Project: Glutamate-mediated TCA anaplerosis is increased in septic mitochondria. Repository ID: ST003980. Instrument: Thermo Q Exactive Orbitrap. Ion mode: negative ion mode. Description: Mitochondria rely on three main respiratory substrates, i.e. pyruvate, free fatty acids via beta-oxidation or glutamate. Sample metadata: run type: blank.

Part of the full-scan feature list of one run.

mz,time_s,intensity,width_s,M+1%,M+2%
162.020,610,8.2e5,152,8,-
147.020,610,6.9e5,381,-,-
118.030,610,5.4e5,492,-,-
150.056,610,4.6e5,329,-,-
163.004,610,3.5e5,6,-,-
122.061,610,3.2e5,375,-,-
174.020,610,3.0e5,32,-,-
134.025,610,2.9e5,53,-,-
168.067,610,2.9e5,142,-,-
119.025,610,2.9e5,143,-,-
144.046,610,2.0e5,25,-,-
120.046,610,1.8e5,215,-,-
145.041,610,1.3e5,233,-,-
160.041,610,1.3e5,23,-,-
163.999,610,1.2e5,11,-,-
172.041,610,1.2e5,11,-,-
136.041,611,7.8e5,746,8,-
171.020,611,2.1e5,162,-,-
112.004,611,1.7e5,19,-,-
265.031,611,1.2e5,108,-,-
178.051,614,2.2e5,230,-,-
110.025,615,2.6e5,213,-,-
145.051,615,1.6e5,92,-,-
137.036,615,1.2e5,88,-,-
245.052,617,1.8e5,89,-,-
327.056,617,1.7e5,119,-,-
164.072,621,2.3e5,80,-,-
75.009,621,1.9e6,271,-,-
296.185,621,3.2e5,57,-,-
88.004,621,1.6e5,193,-,-
87.009,622,7.0e5,275,-,-
113.025,622,2.6e5,352,-,-
227.149,622,1.6e5,172,-,-
197.044,623,2.5e5,20,-,-
141.014,623,2.1e5,10,-,-
378.189,624,1.6e5,50,-,-
115.040,628,1.3e6,153,5,-
97.030,628,1.3e5,176,-,-
119.035,632,7.7e5,12,-,-
116.036,634,3.1e5,397,-,-
183.028,638,5.2e5,199,-,-
111.020,640,2.4e5,699,-,-
311.073,642,3.6e5,81,12,-
225.036,644,2.3e5,39,-,-
267.047,645,1.5e6,92,10,-
119.035,645,8.2e5,4,-,-
289.029,646,2.1e5,86,-,-
281.249,648,1.4e5,167,-,-
119.035,648,7.0e5,14,-,-
126.905,650,1.8e6,28,-,-
263.013,652,4.0e5,367,-,-
345.016,652,2.6e5,159,-,-
154.948,655,1.8e5,243,-,-
143.021,656,2.8e5,245,-,-
244.193,656,1.4e5,54,-,-
133.051,657,1.3e5,71,-,-
126.905,658,2.7e6,7,-,-
230.177,658,5.9e5,77,-,-
158.083,659,1.9e5,387,-,-
311.073,663,2.4e5,38,-,-
136.077,663,1.5e5,105,-,-
215.011,664,4.1e5,298,12,-
126.020,664,1.4e5,150,-,-
119.035,666,6.4e5,11,-,-
229.070,667,2.3e6,42,-,-
230.073,668,2.2e5,39,-,-
225.036,670,2.2e5,62,-,-
243.086,670,2.1e5,20,-,-
378.189,671,1.8e5,72,-,-
117.056,671,2.3e6,45,6,-
199.059,671,5.2e5,44,-,-
157.049,674,1.6e5,64,-,-
119.035,675,6.1e5,2,-,-
105.044,680,2.4e5,61,-,-
119.035,683,5.4e5,10,-,-
307.040,684,1.3e5,42,-,-
234.135,685,5.1e5,94,-,-
103.042,689,2.1e5,8,-,-
296.185,689,4.7e5,81,-,-
126.905,690,2.9e6,4,-,-
243.086,692,1.7e5,33,-,-
172.958,694,2.3e5,267,-,-
103.042,695,1.7e5,7,-,-
215.185,696,9.4e5,88,-,-
110.976,697,1.4e6,32,-,-
119.035,697,5.2e5,12,-,-
117.056,697,2.5e6,18,-,-
99.009,702,1.7e6,16,-,-
213.039,703,1.1e6,15,9,-
295.042,703,1.5e5,15,-,-
131.035,704,1.0e6,17,5,-
199.059,707,5.1e5,49,-,-
119.035,708,4.8e5,12,-,-
200.166,709,3.6e5,83,-,-
99.926,711,8.5e5,25,-,-
130.944,711,8.4e5,25,-,-
117.929,711,4.6e5,27,7,-
132.924,711,1.9e5,16,-,-
100.934,711,8.6e5,18,-,-
117.919,711,1.2e5,16,-,-
114.934,712,2.0e5,22,-,-
213.075,713,1.5e5,80,-,-
113.926,714,1.9e5,16,-,-
117.056,714,3.0e6,36,5,-
280.160,714,4.5e5,68,-,-
300.128,714,1.5e5,14,-,-
156.998,716,1.3e5,108,-,-
99.045,717,4.8e5,22,-,-
119.035,718,5.1e5,6,-,-
126.905,722,2.5e6,10,-,-
119.035,722,4.3e5,5,-,-
110.992,722,1.5e5,111,-,-
127.015,723,1.9e6,3,-,-
94.030,724,1.5e6,577,6,-
116.929,727,3.1e6,4,-,-
111.045,730,1.4e5,20,-,-
129.056,731,1.3e6,16,6,-
211.059,731,1.9e5,14,-,-
352.159,734,4.6e5,31,15,-
119.035,735,3.7e5,5,-,-
130.944,737,1.2e6,31,-,-
132.924,738,3.0e5,28,-,-
114.934,740,2.5e5,33,-,-
100.926,740,1.4e5,28,-,-
300.128,741,1.5e5,32,-,-
147.067,741,1.2e5,35,-,-
99.926,741,1.2e6,34,-,-
98.972,741,4.4e5,97,-,-
113.926,741,2.8e5,28,-,-
116.921,742,7.0e5,30,7,24
100.934,743,1.1e6,33,-,-
117.929,743,6.0e5,31,9,-
117.919,743,1.6e5,30,-,-
134.895,743,1.5e5,28,-,-
131.945,743,1.3e5,28,-,-
219.144,744,1.8e5,220,-,-
99.045,747,5.5e5,37,-,-
118.041,753,1.8e5,249,-,-
218.140,753,1.6e6,230,-,-
101.025,758,2.0e6,383,-,-
280.160,758,5.4e5,35,-,-
96.976,758,5.0e5,143,-,-
119.035,758,4.0e5,4,-,-
114.093,766,7.3e5,70,7,-
119.035,766,3.9e5,11,-,-
119.035,771,3.8e5,4,-,-
115.004,773,1.8e5,27,-,-
213.075,777,1.4e5,17,-,-
119.035,778,3.9e5,6,-,-
87.047,779,3.8e5,14,-,-
119.035,782,3.4e5,12,-,-
328.985,782,1.2e5,140,-,-
141.014,783,1.7e5,33,-,-
290.198,785,1.3e5,40,-,-
127.015,789,2.0e6,7,-,-
169.049,791,2.5e6,51,-,-
251.052,791,3.1e5,53,-,-
272.224,791,1.5e5,57,-,-
197.080,792,1.4e5,32,-,-
170.052,793,1.4e5,50,-,-
119.035,803,3.6e5,8,-,-
127.015,803,1.9e6,15,-,-
213.075,808,1.2e5,15,-,-
229.201,808,1.3e5,39,-,-
119.035,813,3.6e5,11,-,-
112.986,817,1.5e6,14,-,-
154.088,817,8.7e5,44,-,-
127.040,817,2.7e5,41,-,-
141.056,817,1.2e5,53,-,-
158.119,818,9.2e5,339,-,-
227.091,818,2.5e5,18,-,-
86.061,818,2.1e5,128,-,-
146.091,818,1.4e5,23,-,-
119.035,821,2.9e5,4,-,-
290.198,822,1.4e5,42,-,-
119.035,823,3.1e5,4,-,-
117.020,823,2.5e6,20,4,-
127.015,825,1.8e6,9,-,-
297.256,825,2.3e5,126,-,-
246.982,827,4.5e5,223,-,-
119.035,829,2.9e5,9,-,-
357.277,830,1.9e5,176,-,-
213.075,831,1.3e5,14,-,-
141.020,832,1.6e5,23,-,-
164.889,834,2.3e5,29,-,-
204.971,834,1.7e5,127,-,-
161.890,834,1.5e5,28,-,-
112.986,834,1.5e6,18,-,-
158.891,834,1.4e5,21,-,-
162.889,835,1.7e5,23,-,-
119.035,836,3.0e5,3,-,-
162.894,836,1.2e5,38,-,-
143.072,838,3.5e5,679,10,-
145.087,839,2.0e6,31,-,-
119.035,839,3.4e5,6,-,-
141.056,840,1.3e5,21,-,-
228.198,842,1.3e6,47,-,-
181.010,845,7.0e5,304,-,-
139.007,845,4.2e5,12,-,-
227.091,845,3.6e5,25,-,-
229.201,846,1.8e5,41,-,-
141.014,846,1.6e5,20,-,-
213.075,847,1.3e5,25,-,-
127.015,847,1.9e6,24,-,-
119.035,847,2.9e5,5,-,-
146.091,847,1.5e5,27,-,-
94.981,854,3.4e5,356,-,-
119.035,855,3.3e5,11,-,-
129.020,855,3.8e5,45,-,-
108.996,855,2.7e5,249,-,-
133.015,856,1.6e6,14,-,-
115.004,856,1.3e5,17,-,-
127.015,860,1.7e6,5,-,-
119.035,861,3.0e5,6,-,-
161.046,861,1.4e5,117,-,-
147.030,861,3.9e5,21,-,-
139.007,863,4.7e5,15,-,-
161.082,863,4.1e5,23,8,-
127.015,863,1.8e6,5,-,-
199.008,871,1.5e5,9,-,-
127.015,872,1.8e6,9,-,-
119.035,872,2.9e5,6,-,-
213.075,872,1.2e5,16,-,-
127.015,877,1.8e6,5,-,-
145.051,879,7.9e5,21,9,-
167.033,879,4.1e5,17,8,-
249.037,879,1.3e5,17,-,-
141.020,879,1.3e5,15,-,-
166.997,880,3.7e5,7,-,-
143.035,885,1.4e5,7,-,-
127.015,886,1.8e6,11,-,-
119.035,886,3.0e5,9,-,-
249.000,889,1.7e5,18,-,-
213.075,889,1.4e5,15,-,-
145.015,890,1.8e6,18,6,-
166.997,890,4.8e5,8,-,-
119.035,890,2.9e5,2,-,-
166.997,892,4.8e5,5,-,-
186.114,892,4.8e5,38,-,-
143.035,892,1.6e5,7,-,-
127.015,893,1.8e6,3,-,-
187.062,893,1.2e5,43,-,-
119.035,893,2.7e5,6,-,-
213.075,894,1.7e5,5,-,-
143.035,897,1.5e5,4,-,-
149.025,897,1.8e5,50,-,-
275.187,897,1.2e5,285,-,-
127.015,898,1.7e6,6,-,-
143.035,899,1.2e5,4,-,-
332.191,900,2.1e5,51,-,-
119.035,903,2.8e5,9,-,-
260.874,904,5.3e5,76,-,-
134.895,906,1.6e5,25,-,-
342.877,907,1.6e5,79,-,-
88.988,909,6.5e5,23,-,-
358.842,909,3.4e5,34,-,-
456.810,909,2.3e5,25,-,-
380.824,909,2.0e5,42,-,-
478.792,909,1.6e5,29,-,-
218.906,909,1.2e5,25,-,-
98.956,909,1.0e6,32,-,-
118.942,909,5.2e5,36,-,-
194.928,909,4.5e5,11,-,-
238.892,909,4.1e5,42,-,-
79.958,910,1.2e5,20,-,-
216.910,910,1.3e6,30,-,-
98.965,910,1.9e5,30,-,-
200.946,911,1.3e6,78,-,-
178.964,911,5.7e5,39,-,-
97.960,911,1.8e5,25,-,-
336.860,912,4.7e5,27,-,-
282.949,912,4.2e5,114,-,-
119.035,912,2.6e5,4,-,-
500.774,912,1.3e5,31,-,-
96.962,913,1.2e5,7,-,-
213.075,913,2.3e5,11,-,-
205.036,913,1.7e5,24,-,-
131.072,915,1.2e6,21,-,-
119.035,916,2.4e5,4,-,-
170.992,917,2.3e5,29,-,-
119.035,920,2.9e5,2,-,-
141.020,921,1.3e5,14,-,-
99.007,923,4.4e5,256,-,-
119.035,923,3.4e5,5,-,-
168.103,923,1.3e5,91,-,-
113.022,923,1.2e6,265,-,-
181.049,930,1.5e5,16,-,-
199.098,930,1.2e5,43,-,-
280.160,931,1.3e6,37,-,-
159.067,931,3.7e5,20,-,-
281.163,934,1.7e5,30,-,-
119.035,938,2.8e5,5,-,-
224.130,938,2.4e5,32,-,-
119.035,940,2.6e5,2,-,-
191.057,940,1.4e5,53,-,-
161.890,941,1.6e5,26,-,-
159.894,942,3.1e5,26,-,-
162.889,942,1.8e5,25,-,-
119.035,942,2.9e5,6,-,-
158.893,942,2.0e5,24,-,-
158.891,942,1.5e5,24,-,-
141.014,944,1.5e5,21,-,-
173.082,945,1.3e6,41,8,-
127.015,945,1.9e6,99,-,-
213.075,945,1.5e5,2,-,-
129.092,947,1.3e6,14,7,-
255.086,947,3.2e5,18,-,-
177.041,948,3.9e5,22,-,-
119.035,950,2.5e5,8,-,-
164.896,950,1.9e5,25,-,-
174.909,951,1.4e5,25,-,-
173.910,951,1.3e5,25,-,-
164.890,952,2.3e5,27,-,-
161.894,952,2.1e5,26,-,-
213.075,952,1.2e5,6,-,-
170.911,952,1.2e5,28,-,-
176.910,952,2.1e5,25,-,-
162.894,954,4.5e5,26,-,-
160.893,954,3.2e5,27,-,-
156.895,954,2.9e5,25,-,-
213.075,955,1.3e5,3,-,-
119.035,957,2.8e5,4,-,-
182.989,957,1.6e5,68,-,-
161.082,958,3.7e5,22,10,-
213.075,960,1.7e5,8,-,-
156.013,961,7.5e5,359,-,-
119.035,961,2.3e5,3,-,-
163.004,965,3.0e5,7,-,-
257.102,966,1.4e5,21,-,-
198.057,968,3.7e5,27,-,-
143.035,969,1.3e5,13,-,-
119.035,971,2.8e5,19,-,-
143.035,975,2.1e5,6,-,-
213.075,976,1.7e5,10,-,-
313.164,980,1.5e5,12,-,-
249.073,980,1.2e5,15,-,-
73.030,980,9.6e5,44,5,-
309.094,980,4.0e5,18,13,-
271.117,981,1.5e5,20,-,-
182.119,981,1.2e5,38,-,-
141.092,982,6.8e5,328,-,-
173.010,984,1.4e5,12,-,-
191.020,986,1.5e6,15,-,-
138.020,987,3.2e5,21,-,-
111.009,989,2.9e5,25,-,-
143.035,989,2.4e5,16,-,-
368.243,995,3.7e5,26,19,-
157.087,996,5.9e5,501,-,-
287.243,997,8.6e5,26,-,-
119.035,999,2.6e5,19,-,-
237.075,1007,2.1e5,30,-,-
127.015,1008,1.6e6,16,-,-
191.020,1013,6.2e5,12,-,-
101.061,1013,1.3e5,36,-,-
203.033,1021,1.7e5,11,-,-
121.030,1021,2.6e6,15,8,-
119.035,1021,2.7e5,18,-,-
127.015,1022,1.7e6,33,-,-
111.082,1022,1.2e6,29,8,-
155.072,1022,5.7e5,39,-,-
172.098,1024,9.9e5,46,9,-
198.114,1027,1.3e5,84,-,-
127.077,1030,3.3e5,43,-,-
171.067,1036,1.4e5,59,-,-
170.119,1039,2.2e5,109,-,-
142.124,1040,5.8e5,162,-,-
119.035,1041,2.9e5,20,-,-
119.035,1052,2.8e5,16,-,-
195.064,1053,1.2e5,20,-,-
159.099,1060,3.4e5,8,-,-
119.035,1064,2.0e5,2,-,-
115.921,1065,6.1e5,3,-,-
288.183,1065,3.3e5,96,-,-
301.115,1066,1.3e5,15,-,-
323.110,1066,1.1e6,38,-,-
405.113,1067,1.8e5,43,-,-
217.062,1067,1.4e5,12,-,-
115.921,1067,5.9e5,5,-,-
285.133,1067,3.6e5,14,-,-
424.202,1067,1.3e5,12,-,-
263.089,1068,2.2e5,41,-,-
324.113,1068,1.7e5,17,-,-
213.112,1069,1.9e5,40,-,-
523.288,1069,1.6e5,9,29,-
320.217,1069,1.4e5,10,-,-
423.199,1069,5.8e5,12,-,-
345.092,1070,1.9e5,48,-,-
319.213,1070,8.1e5,11,-,-
116.929,1071,5.2e5,10,-,-
113.097,1071,2.1e5,36,-,-
159.106,1073,7.6e5,12,5,-
119.035,1073,1.9e5,3,-,-
75.009,1076,8.1e5,19,-,-
119.035,1076,2.5e5,4,-,-
115.921,1080,5.7e5,18,-,-
119.035,1080,2.2e5,9,-,-
145.087,1080,1.6e6,15,-,-
287.243,1083,4.3e5,45,-,-
116.929,1084,4.7e5,10,-,-
286.240,1085,2.6e6,44,-,-
